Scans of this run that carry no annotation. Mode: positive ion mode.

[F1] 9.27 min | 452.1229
mz: [240.095, 194.084, 211.163, 222.083, 176.072, 241.096, 197.146, 204.068, 152.068, 192.070, 195.083, 243.155, 212.166, 132.114, 245.156, 97.037, 136.074, 177.054, 193.066, 164.084, 177.076, 183.172, 120.090, 242.101, 199.162, 116.084, 197.111, 208.104, 238.117, 141.077, 180.161, 133.113, 137.099, 192.112, 176.116, 144.080]
intensity: [1000, 702, 513, 338, 274, 122, 121, 117, 107, 106, 70, 63, 58, 54, 42, 38, 26, 23, 23, 22, 22, 22, 21, 21, 21, 19, 17, 17, 16, 16, 16, 16, 15, 15, 15, 14]

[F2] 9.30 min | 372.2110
mz: [197.147, 130.061, 102.064, 148.076, 129.078, 141.075, 198.151, 196.077, 213.080, 261.167, 163.074, 321.707, 152.072, 180.157, 333.653, 321.158, 224.079, 243.148, 244.099, 116.083, 168.138, 287.131, 214.131, 244.160, 155.100, 155.135, 165.116, 131.064, 155.058, 184.163, 245.055, 297.145, 325.199, 270.208, 277.079, 336.181]
intensity: [1000, 442, 285, 210, 175, 148, 130, 89, 64, 63, 63, 62, 55, 55, 51, 48, 48, 46, 46, 46, 45, 45, 45, 44, 44, 43, 42, 42, 41, 40, 40, 40, 40, 38, 38, 38]

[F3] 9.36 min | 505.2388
mz: [231.120, 247.129, 136.090, 232.121, 197.142, 155.093, 189.102, 116.077, 229.135, 261.143, 326.175, 191.142, 134.056, 248.136, 356.251, 198.150, 213.111, 98.033, 328.173, 229.062, 455.756, 197.109, 397.072, 135.040, 312.150, 239.125, 174.046, 271.195, 195.090, 370.166, 264.140, 323.134, 364.145, 360.194, 303.099, 176.082]
intensity: [1000, 207, 163, 124, 99, 90, 77, 69, 68, 62, 61, 61, 58, 53, 52, 51, 51, 50, 50, 49, 48, 48, 48, 46, 46, 46, 45, 45, 45, 44, 43, 43, 43, 43, 42, 42]

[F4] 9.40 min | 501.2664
mz: [197.146, 259.115, 241.104, 148.071, 225.144, 198.151, 130.062, 195.096, 102.065, 213.102, 129.075, 116.081, 184.133, 141.084, 167.097, 354.193, 169.149, 192.068, 437.251, 196.086, 323.198, 327.199, 247.138, 149.074, 237.100, 229.094, 368.989, 338.187, 179.131, 126.069, 213.177, 265.122, 186.104, 278.133, 201.074, 231.102]
intensity: [1000, 938, 683, 406, 334, 218, 214, 182, 159, 130, 123, 113, 105, 103, 92, 83, 80, 76, 75, 73, 72, 71, 70, 65, 64, 63, 63, 62, 61, 60, 60, 60, 60, 58, 57, 57]

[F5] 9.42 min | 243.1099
mz: [172.102, 216.096, 198.085, 243.109, 170.086, 145.090, 217.099, 200.098, 199.085, 173.105, 190.116, 197.145, 130.077, 103.064, 169.148, 182.090, 141.117, 118.073, 197.099, 113.118, 225.098, 226.081, 146.090, 218.106, 198.153, 154.086, 157.080, 201.098, 120.092, 116.058, 171.066, 157.100]
intensity: [1000, 859, 574, 553, 244, 142, 118, 110, 92, 89, 74, 69, 57, 47, 35, 34, 30, 29, 26, 22, 20, 18, 18, 17, 15, 15, 13, 13, 13, 12, 11, 11]

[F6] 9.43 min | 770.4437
mz: [344.213, 217.154, 245.132, 227.122, 345.219, 326.199, 588.350, 229.140, 280.156, 199.125, 152.075, 427.230, 228.126, 471.277, 112.112, 217.103, 399.246, 287.164, 147.088, 204.082, 282.179, 725.745, 327.200, 366.115, 218.152, 654.366, 527.317, 548.230, 131.095, 649.346, 334.092, 542.293, 224.121, 402.214, 342.193, 396.189]
intensity: [1000, 543, 503, 423, 256, 239, 218, 216, 157, 151, 140, 137, 123, 112, 96, 95, 92, 88, 79, 72, 70, 70, 70, 70, 69, 69, 68, 68, 67, 66, 65, 65, 64, 63, 63, 62]

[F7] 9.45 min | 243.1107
mz: [172.103, 216.098, 198.084, 243.109, 145.086, 217.098, 170.090, 199.086, 200.096, 173.100, 130.077, 120.088, 179.000, 157.082, 178.071, 171.089, 121.111, 103.064, 226.092, 154.082, 116.062, 115.978, 179.156, 190.092, 197.115, 182.086, 190.117, 196.150, 130.099, 141.109, 189.103, 174.116, 191.113, 155.088, 165.013, 138.064]
intensity: [1000, 698, 618, 583, 150, 149, 130, 111, 110, 101, 74, 64, 50, 49, 47, 42, 41, 41, 38, 38, 37, 36, 34, 30, 29, 29, 26, 26, 26, 25, 25, 24, 24, 23, 23, 22]

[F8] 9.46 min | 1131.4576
mz: [325.142, 163.077, 487.216, 317.091, 479.160, 641.228, 145.061, 443.134, 803.294, 326.152, 299.083, 965.377, 483.189, 767.269, 451.195, 605.194, 642.223, 649.283, 480.168, 804.295, 327.149, 402.146, 966.378, 488.214, 1128.436, 289.118, 378.234, 127.053, 967.342, 645.237, 444.143, 164.085, 1127.421, 569.174, 403.141, 564.216]
intensity: [1000, 284, 272, 271, 250, 250, 231, 181, 172, 163, 162, 130, 126, 116, 105, 79, 75, 67, 67, 65, 64, 61, 59, 59, 57, 54, 52, 46, 46, 45, 44, 41, 39, 39, 38, 36]

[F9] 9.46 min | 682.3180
mz: [682.322, 622.085, 679.320, 215.154, 244.153, 326.240, 378.234, 680.315, 325.077, 661.290, 674.317, 451.240, 680.389, 623.079, 240.092, 673.804, 197.146, 152.071, 302.142, 423.268, 132.112, 275.157, 487.200, 184.134, 446.183, 536.361, 280.159, 325.194, 218.122, 462.229, 651.429, 170.035, 227.084, 439.331, 567.269, 271.126]
intensity: [1000, 360, 248, 204, 201, 197, 185, 169, 156, 129, 129, 111, 110, 107, 105, 104, 98, 93, 90, 89, 87, 87, 86, 83, 83, 83, 81, 81, 81, 80, 79, 78, 78, 76, 76, 74]

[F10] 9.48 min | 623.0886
mz: [623.088, 540.055, 478.035, 558.070, 394.005, 456.028, 476.039, 414.015, 331.985, 416.011, 351.994, 541.058, 289.970, 269.960, 458.029, 290.952, 329.987, 353.987, 559.073, 373.998, 291.968, 267.963]
intensity: [1000, 847, 372, 246, 205, 170, 167, 112, 106, 97, 87, 74, 68, 57, 54, 46, 45, 44, 43, 43, 42, 38]

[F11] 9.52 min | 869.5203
mz: [344.214, 217.155, 227.124, 588.353, 379.233, 345.218, 245.149, 527.319, 471.270, 247.148, 351.240, 491.288, 218.153, 498.317, 659.408, 660.392, 493.268, 288.189, 282.165, 589.343, 472.264, 199.129, 152.068, 573.340, 590.359, 229.142, 228.125, 686.798, 416.189, 443.264, 547.323, 357.229, 173.045, 111.090, 189.111, 526.317]
intensity: [1000, 239, 224, 203, 133, 125, 80, 74, 73, 68, 60, 60, 59, 55, 53, 52, 48, 48, 47, 45, 44, 41, 41, 41, 38, 38, 37, 36, 35, 33, 33, 32, 31, 31, 30, 29]

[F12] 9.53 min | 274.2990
mz: [274.299, 256.285, 106.097, 257.293, 230.269, 102.100, 136.065, 212.254, 231.274, 249.056, 178.083, 246.045, 230.087, 198.239, 228.168, 149.078]
intensity: [1000, 191, 55, 37, 22, 19, 13, 7, 6, 6, 6, 6, 5, 5, 5, 5]

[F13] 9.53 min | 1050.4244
mz: [325.142, 479.157, 163.073, 641.221, 145.064, 317.090, 443.136, 803.297, 487.210, 605.203, 564.216, 299.080, 965.360, 127.051, 402.153, 483.193, 326.145, 402.652, 804.289, 488.212, 289.119, 444.140, 319.097, 569.168, 480.159, 281.068, 642.219, 767.293, 564.727, 483.689, 407.109, 461.142, 649.260, 811.354, 164.078, 643.243]
intensity: [1000, 410, 369, 312, 277, 252, 203, 196, 195, 123, 109, 107, 90, 84, 84, 80, 65, 63, 62, 61, 54, 52, 50, 46, 44, 42, 39, 37, 35, 34, 33, 33, 32, 27, 27, 26]

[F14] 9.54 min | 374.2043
mz: [120.092, 181.111, 197.148, 183.128, 231.136, 150.071, 157.093, 149.075, 132.110, 166.098, 114.104, 319.155, 190.106, 118.102, 210.205, 117.066, 115.080, 209.113, 263.165, 141.097, 153.118, 290.681, 292.107, 120.056, 272.103, 97.005, 99.054, 209.131, 103.044, 168.089, 174.063, 201.143, 108.049, 132.059, 249.046, 252.171]
intensity: [1000, 422, 268, 251, 195, 171, 122, 116, 115, 107, 106, 105, 98, 95, 95, 92, 89, 85, 84, 82, 81, 81, 81, 80, 80, 79, 79, 79, 77, 76, 76, 76, 74, 74, 74, 73]

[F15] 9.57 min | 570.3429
mz: [263.163, 360.226, 264.167, 361.229, 308.188, 183.131, 195.132, 136.072, 225.146, 362.233, 120.091, 126.066, 167.130, 215.160, 98.069, 230.132, 166.094, 314.221, 265.171, 212.130, 395.242, 417.233, 490.077, 244.033, 131.092, 127.065, 450.219, 250.236, 167.100, 412.075, 523.399, 496.144, 260.123, 211.140, 448.244, 132.116]
intensity: [1000, 967, 206, 200, 94, 77, 76, 61, 61, 58, 41, 40, 35, 33, 29, 24, 22, 22, 21, 19, 18, 18, 17, 17, 15, 15, 15, 15, 14, 14, 14, 14, 14, 14, 14, 13]

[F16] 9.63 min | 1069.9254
mz: [325.142, 163.078, 299.082, 317.090, 443.133, 641.225, 479.165, 509.191, 487.213, 145.060, 803.294, 671.260, 656.246, 183.021, 605.212, 1069.910, 347.134, 289.121, 271.112, 342.172, 504.222, 907.833, 576.211, 804.305, 494.167, 746.256, 488.219, 127.052, 510.181, 480.183, 504.253, 557.203, 767.300, 965.366, 326.150, 547.154]
intensity: [1000, 513, 433, 422, 408, 403, 330, 287, 218, 214, 207, 162, 159, 156, 149, 146, 143, 140, 120, 114, 108, 107, 102, 98, 95, 93, 90, 90, 87, 85, 82, 82, 81, 81, 79, 77]

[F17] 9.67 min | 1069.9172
mz: [325.143, 163.074, 145.061, 317.094, 443.140, 479.164, 509.196, 299.082, 641.221, 146.063, 347.127, 487.213, 649.294, 803.297, 671.261, 995.394, 326.143, 833.334, 342.166, 804.319, 281.067, 444.138, 289.112, 504.249, 605.208, 656.250, 642.238, 300.079, 817.809, 183.020, 767.267, 494.187, 480.158, 672.254, 666.318, 575.711]
intensity: [1000, 430, 375, 345, 330, 321, 277, 276, 235, 158, 154, 152, 136, 123, 122, 121, 121, 118, 111, 109, 107, 106, 100, 99, 87, 74, 73, 70, 69, 69, 69, 69, 67, 67, 65, 63]

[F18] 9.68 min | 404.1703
mz: [136.074, 213.039, 120.092, 231.133, 98.996, 165.021, 137.081, 153.078, 134.079, 321.296, 116.047, 243.177, 185.059, 133.091, 204.081, 97.036, 202.103, 128.115, 146.066, 185.122, 187.093, 214.101, 268.140, 195.133, 316.115, 214.040, 325.202, 224.136, 228.158, 402.243, 206.085, 317.143, 151.137, 280.114, 286.155, 135.042]
intensity: [1000, 191, 131, 130, 98, 76, 73, 51, 49, 48, 45, 44, 42, 41, 41, 41, 41, 40, 40, 40, 40, 40, 40, 39, 39, 38, 38, 37, 37, 37, 37, 37, 36, 36, 36, 35]

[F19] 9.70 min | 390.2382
mz: [120.091, 231.135, 232.137, 130.079, 186.107, 178.092, 165.068, 224.103, 213.124, 279.208, 198.139, 121.091, 189.094, 203.131, 109.080, 154.103, 211.940, 173.087, 136.074, 117.847, 388.278, 186.158, 322.187, 132.113, 200.149, 225.066, 123.090, 206.173, 251.155, 183.073, 267.064, 206.074, 134.105, 225.203, 133.121, 176.079]
intensity: [1000, 498, 118, 106, 104, 88, 85, 82, 77, 66, 64, 64, 60, 58, 57, 57, 53, 52, 50, 49, 49, 49, 48, 46, 46, 46, 45, 45, 45, 44, 44, 43, 43, 43, 41, 41]

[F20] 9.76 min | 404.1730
mz: [136.074, 213.035, 137.074, 185.063, 328.047, 261.168, 267.164, 98.996, 223.166, 209.106, 165.013, 137.017, 195.021, 102.985, 183.119, 202.064, 126.067, 229.142, 97.044, 259.200, 296.067, 166.104, 285.203, 221.101, 283.112, 285.084, 250.116, 290.099, 353.084, 231.044, 245.075, 318.169, 245.102, 297.034, 175.055, 175.107]
intensity: [1000, 157, 133, 72, 46, 35, 35, 34, 34, 33, 33, 32, 32, 31, 31, 31, 30, 30, 29, 29, 29, 29, 29, 28, 28, 28, 28, 28, 28, 27, 27, 26, 26, 26, 25, 25]

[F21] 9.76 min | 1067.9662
mz: [325.145, 317.095, 299.079, 479.161, 443.141, 145.063, 487.209, 641.221, 509.196, 127.052, 326.151, 163.076, 803.298, 281.066, 407.109, 347.132, 494.179, 300.083, 173.034, 183.023, 965.386, 461.138, 671.282, 488.210, 480.161, 995.412, 965.287, 828.363, 988.382, 833.325, 289.120, 666.312, 575.230, 656.264, 807.321, 767.264]
intensity: [1000, 513, 403, 324, 312, 249, 225, 201, 200, 180, 169, 158, 152, 129, 94, 85, 83, 75, 75, 74, 73, 72, 72, 70, 70, 69, 61, 61, 60, 58, 55, 55, 55, 53, 52, 50]

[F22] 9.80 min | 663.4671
mz: [229.175, 322.203, 230.180, 183.163, 407.301, 239.158, 323.211, 435.299, 439.332, 197.148, 622.080, 661.346, 231.116, 342.264, 211.164, 355.240, 204.094, 229.234, 133.076, 189.101, 606.997, 142.168, 160.020, 244.159, 327.204, 138.076, 120.086, 143.081, 374.240, 283.139, 343.240, 252.145, 545.261, 521.512, 325.972, 286.120]
intensity: [1000, 245, 141, 122, 94, 82, 67, 51, 50, 49, 48, 37, 33, 31, 31, 29, 26, 26, 24, 24, 23, 23, 23, 21, 21, 20, 19, 19, 19, 19, 19, 18, 18, 18, 18, 18]

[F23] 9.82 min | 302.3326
mz: [302.333, 284.318, 118.098, 125.039, 167.140, 250.985, 150.106, 258.153, 260.195, 159.134, 189.042, 254.107, 211.991, 213.105, 212.075, 236.185, 224.159, 154.064, 102.096, 256.170, 227.042, 285.318, 202.075, 228.106, 255.009, 243.137]
intensity: [1000, 320, 108, 69, 68, 59, 57, 55, 54, 52, 51, 51, 50, 50, 47, 46, 45, 44, 42, 42, 41, 40, 39, 39, 39, 38]

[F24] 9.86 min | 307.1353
mz: [178.066, 130.077, 190.049, 291.107, 307.137, 305.193, 261.101, 179.074, 103.063, 131.078, 233.189, 292.106, 263.191, 202.115, 122.070, 173.091, 146.106, 183.155, 233.036, 274.100, 259.180, 305.127, 200.107, 233.122, 192.093, 136.082, 215.091, 244.215, 289.133, 153.080, 256.890, 262.084, 277.114]
intensity: [1000, 685, 222, 193, 127, 88, 84, 81, 79, 75, 69, 69, 64, 63, 62, 61, 60, 59, 55, 55, 54, 51, 49, 48, 47, 46, 46, 46, 46, 45, 45, 45, 44]

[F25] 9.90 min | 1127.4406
mz: [325.144, 641.226, 487.211, 479.162, 163.074, 326.143, 1072.408, 1072.906, 145.062, 803.303, 289.113, 317.114, 804.292, 317.093, 833.324, 605.209, 443.132, 271.107, 299.081, 1072.330, 643.201, 1080.390, 965.392, 650.284, 623.086, 557.695, 480.170, 430.274, 181.109, 541.193, 998.035, 966.356, 175.071, 967.376, 803.209, 965.345]
intensity: [1000, 392, 320, 305, 218, 206, 185, 175, 156, 134, 129, 118, 117, 106, 98, 88, 88, 85, 79, 77, 71, 71, 65, 63, 63, 62, 60, 59, 59, 59, 58, 57, 56, 55, 53, 52]

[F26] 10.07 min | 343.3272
mz: [240.255, 241.256, 141.119, 183.191, 95.095, 212.124, 198.112, 135.130, 223.199, 117.072, 109.014, 113.041, 249.130, 184.196, 185.056, 209.143, 242.263, 163.134, 169.114, 232.162, 159.089, 139.086, 144.114, 220.082, 253.122, 186.075, 326.179, 197.081, 208.089, 284.142, 124.026, 168.080, 149.106, 169.095, 239.095]
intensity: [1000, 299, 105, 72, 45, 44, 39, 36, 33, 28, 25, 25, 24, 23, 23, 23, 23, 23, 23, 23, 22, 21, 21, 20, 20, 20, 20, 19, 19, 19, 19, 19, 18, 18, 18]

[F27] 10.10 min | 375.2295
mz: [212.166, 272.192, 213.169, 315.201, 273.195, 254.178, 214.161, 316.207, 357.182, 169.120, 98.070, 149.077, 177.052, 130.058, 272.238, 156.100, 178.164, 241.177, 196.096, 291.122, 186.150, 114.069, 142.082, 105.032, 112.040, 181.116, 298.184, 289.080, 105.045, 128.067, 100.073, 115.091, 195.132, 255.115, 165.087, 357.253]
intensity: [1000, 304, 196, 184, 82, 49, 47, 43, 37, 32, 30, 30, 26, 24, 24, 23, 23, 21, 21, 21, 20, 20, 20, 20, 20, 19, 19, 18, 18, 18, 17, 17, 17, 17, 16, 16]

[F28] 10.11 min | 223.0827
mz: [207.050, 209.030, 169.052, 191.019, 192.021, 171.028, 110.967, 177.089, 211.013, 163.143, 196.108, 98.070, 112.080, 123.090, 180.099, 210.035, 150.064, 205.044, 132.084, 134.075, 220.223, 161.145, 198.135, 125.084, 153.081, 163.051, 145.092, 137.014, 151.030, 163.102]
intensity: [1000, 940, 802, 660, 365, 324, 318, 299, 292, 289, 283, 267, 267, 267, 267, 267, 261, 261, 255, 255, 255, 242, 242, 239, 239, 239, 236, 223, 223, 223]

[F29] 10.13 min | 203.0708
mz: [186.065, 185.058, 187.067, 184.051, 203.070, 125.016, 188.066, 126.021, 97.016, 153.080, 171.124, 127.013, 186.148, 186.033, 147.039, 171.035, 185.015, 107.008, 158.108, 169.076, 197.145, 97.906, 146.984, 114.943, 185.107]
intensity: [1000, 711, 174, 71, 69, 64, 61, 58, 46, 43, 38, 31, 31, 30, 29, 29, 29, 29, 27, 27, 27, 26, 25, 22, 22]

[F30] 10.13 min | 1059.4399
mz: [325.141, 479.159, 317.090, 299.079, 443.130, 641.224, 145.062, 289.120, 803.313, 487.212, 163.074, 281.066, 183.024, 509.196, 488.217, 605.214, 326.142, 127.049, 965.345, 402.157, 480.159, 649.283, 804.288, 318.097, 347.120, 425.124, 995.410, 461.145, 671.251, 767.280, 833.316, 180.103, 444.139, 666.290, 481.176, 271.102]
intensity: [1000, 468, 427, 392, 337, 284, 228, 221, 218, 197, 164, 157, 151, 128, 125, 120, 117, 110, 110, 103, 98, 97, 94, 92, 92, 92, 92, 84, 83, 78, 76, 75, 70, 69, 69, 61]

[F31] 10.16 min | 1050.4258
mz: [325.142, 479.163, 317.092, 163.075, 145.062, 641.228, 443.137, 299.081, 803.297, 487.215, 483.187, 605.206, 289.118, 402.152, 965.358, 642.231, 480.163, 444.139, 649.276, 281.069, 164.077, 318.098, 564.229, 127.048, 326.141, 483.686, 804.291, 300.078, 263.054, 183.022, 146.066, 425.129, 767.288, 929.355, 587.195, 349.239]
intensity: [1000, 381, 334, 305, 271, 260, 198, 181, 120, 111, 111, 110, 103, 93, 87, 79, 75, 68, 64, 59, 57, 57, 53, 52, 49, 49, 46, 45, 39, 38, 37, 35, 30, 30, 29, 26]

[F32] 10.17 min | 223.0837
mz: [207.053, 209.030, 210.028, 191.013, 208.050, 203.169, 161.055, 192.015, 162.119, 123.088, 145.074, 214.998, 133.027, 123.004, 197.128, 179.070, 182.097, 119.094]
intensity: [1000, 985, 496, 399, 335, 236, 228, 228, 219, 190, 190, 184, 181, 177, 175, 156, 156, 146]

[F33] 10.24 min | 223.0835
mz: [207.052, 209.030, 191.018, 210.028, 193.016, 182.095, 196.995, 208.055, 164.124, 211.042, 97.063, 151.133, 151.102, 169.048, 169.081, 219.060, 122.041, 126.080, 139.119, 207.133, 171.024, 197.146, 178.979, 179.137, 136.119, 136.134, 140.048, 192.007, 179.102]
intensity: [1000, 873, 722, 255, 169, 163, 118, 111, 105, 105, 103, 100, 91, 87, 86, 86, 82, 80, 80, 80, 79, 78, 76, 75, 74, 74, 70, 70, 64]

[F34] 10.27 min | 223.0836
mz: [207.053, 191.019, 210.031, 209.027, 208.052, 176.084, 132.944, 192.029, 163.068, 119.098, 134.116, 180.116, 196.985, 97.004, 142.982, 162.038, 179.141, 138.086, 158.078, 193.008, 149.123, 162.116, 211.007]
intensity: [1000, 966, 575, 567, 317, 207, 203, 186, 161, 157, 157, 154, 152, 148, 144, 142, 137, 135, 135, 135, 133, 129, 127]

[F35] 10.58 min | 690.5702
mz: [437.239, 549.546, 438.237, 550.541, 97.112, 275.304, 339.213, 212.184, 313.302, 552.553, 119.088, 210.190, 514.217, 551.568, 151.090, 454.210, 165.066, 637.827, 143.083, 314.320, 368.065, 357.054, 352.189, 503.000, 671.369, 547.531, 312.124, 368.177, 149.040, 453.304, 213.186, 427.071, 240.273, 557.405, 599.766, 442.074]
intensity: [1000, 619, 233, 120, 94, 86, 85, 82, 82, 79, 68, 68, 66, 61, 58, 58, 57, 57, 57, 57, 57, 56, 55, 54, 53, 51, 50, 50, 50, 49, 49, 49, 48, 47, 46, 46]

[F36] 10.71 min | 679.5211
mz: [679.517, 537.522, 437.234, 677.385, 487.875, 354.148, 194.112, 538.548, 174.026, 119.131, 593.557, 188.098, 141.074, 320.273, 170.147, 391.305, 471.176, 664.312, 221.175, 622.774, 168.030, 348.175, 557.273, 167.192, 297.191, 307.219, 335.084, 475.676, 241.137, 343.224, 259.159, 333.222, 181.066, 351.237, 160.079, 380.225]
intensity: [1000, 109, 78, 75, 70, 69, 64, 60, 59, 54, 54, 54, 53, 53, 52, 52, 51, 51, 51, 50, 48, 45, 45, 44, 43, 42, 42, 42, 41, 41, 40, 40, 40, 40, 39, 39]

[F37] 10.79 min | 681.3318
mz: [681.334, 679.520, 591.328, 592.336, 633.786, 545.335, 193.076, 223.095, 678.496, 174.929, 635.331, 542.261, 593.336, 301.144, 282.941, 179.123, 678.352, 679.569, 374.263, 277.229, 403.056, 589.677, 228.214, 239.147, 622.069, 270.262, 249.212, 219.225, 657.361, 192.081, 501.689, 172.091, 292.126, 308.146, 338.189, 109.108]
intensity: [1000, 257, 209, 127, 71, 70, 49, 45, 44, 44, 44, 43, 42, 42, 42, 41, 41, 41, 40, 40, 38, 38, 37, 37, 37, 37, 36, 35, 35, 34, 34, 33, 33, 33, 33, 33]

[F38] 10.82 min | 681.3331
mz: [681.333, 591.339, 679.514, 592.326, 197.146, 635.326, 545.312, 123.055, 175.056, 274.078, 498.753, 678.507, 209.099, 450.190, 587.211, 354.273, 665.304, 260.038, 543.327, 561.299, 590.313, 291.908, 341.116, 365.299, 379.271, 463.097, 199.090, 349.271, 375.285, 653.162, 234.176, 486.164, 221.136, 186.106, 652.272, 324.279]
intensity: [1000, 294, 134, 112, 88, 84, 71, 64, 62, 62, 62, 61, 59, 58, 57, 56, 55, 54, 54, 53, 53, 51, 51, 50, 50, 50, 49, 48, 48, 48, 48, 48, 47, 47, 46, 45]

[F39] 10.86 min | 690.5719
mz: [549.538, 550.541, 547.514, 551.554, 164.932, 219.229, 280.290, 548.524, 239.258, 95.090, 234.115, 270.216, 454.326, 111.055, 156.166, 355.252, 323.180, 357.207, 431.277, 311.279, 552.595, 283.977, 201.074, 553.397, 109.112, 312.001, 422.177, 553.558, 671.319, 670.797, 283.072, 473.245, 115.084, 590.433, 97.039, 337.146]
intensity: [1000, 419, 181, 168, 150, 126, 121, 110, 104, 103, 92, 91, 89, 89, 89, 83, 82, 79, 76, 75, 75, 74, 73, 73, 71, 71, 71, 71, 71, 70, 67, 67, 65, 64, 62, 62]

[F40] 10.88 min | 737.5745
mz: [737.570, 437.226, 339.274, 735.547, 104.062, 577.566, 227.076, 276.170, 241.180, 195.138, 215.220, 512.213, 249.088, 406.381, 337.263, 164.024, 306.055, 309.158, 409.303, 152.085, 413.199, 421.142, 667.005, 302.154, 322.211, 376.196, 131.091, 406.135, 224.087, 384.181, 229.158, 448.820, 210.065, 408.160, 325.203, 423.176]
intensity: [1000, 114, 96, 81, 79, 65, 64, 60, 56, 55, 55, 55, 54, 53, 53, 52, 52, 51, 51, 49, 47, 47, 47, 47, 47, 47, 46, 46, 46, 46, 45, 45, 45, 45, 43, 43]

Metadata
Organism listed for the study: Colostethus panamansis
Mass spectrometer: maXis
Medium: R2A broth
Extract: ethyl acetate
Setting: ventral skin
Study: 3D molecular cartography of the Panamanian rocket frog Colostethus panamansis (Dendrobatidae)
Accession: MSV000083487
